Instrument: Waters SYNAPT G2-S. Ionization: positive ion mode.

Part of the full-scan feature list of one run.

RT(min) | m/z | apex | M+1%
7.07 | 170.972 | 1.7e2 | -
7.08 | 222.957 | 1.7e2 | -
7.08 | 222.125 | 1.1e2 | -
7.09 | 301.081 | 2.7e2 | -
7.09 | 229.101 | 1.7e2 | -
7.09 | 283.150 | 1.4e2 | -
7.10 | 279.865 | 1.6e2 | -
7.10 | 548.381 | 2.7e2 | -
7.10 | 181.926 | 2.3e2 | -
7.10 | 138.959 | 1.5e2 | -
7.10 | 136.916 | 9.0e1 | -
7.11 | 117.929 | 1.6e2 | -
7.11 | 167.913 | 1.4e2 | -
7.11 | 140.961 | 1.3e2 | -
7.11 | 131.924 | 1.2e2 | -
7.12 | 259.151 | 3.5e2 | -
7.12 | 161.008 | 2.4e2 | -
7.12 | 414.279 | 1.7e2 | -
7.12 | 476.315 | 1.2e2 | -
7.12 | 135.986 | 1.1e2 | -
7.13 | 137.958 | 3.4e2 | -
7.13 | 541.280 | 2.5e2 | -
7.13 | 277.101 | 2.2e2 | -
7.13 | 97.955 | 1.8e2 | -
7.13 | 172.974 | 1.4e2 | -
7.15 | 214.137 | 3.3e2 | -
7.15 | 231.118 | 3.3e2 | -
7.15 | 130.059 | 1.8e2 | -
7.15 | 143.952 | 1.1e2 | -
7.16 | 199.145 | 2.3e2 | -
7.16 | 114.963 | 2.2e2 | -
7.16 | 172.107 | 2.0e2 | -
7.16 | 317.051 | 1.6e2 | -
7.19 | 114.959 | 1.7e2 | -
7.21 | 261.128 | 2.3e2 | -
7.21 | 259.149 | 2.3e2 | -
7.21 | 155.064 | 1.0e2 | -
7.22 | 102.006 | 4.3e2 | -
7.22 | 140.991 | 2.5e2 | -
7.23 | 173.074 | 4.0e2 | -
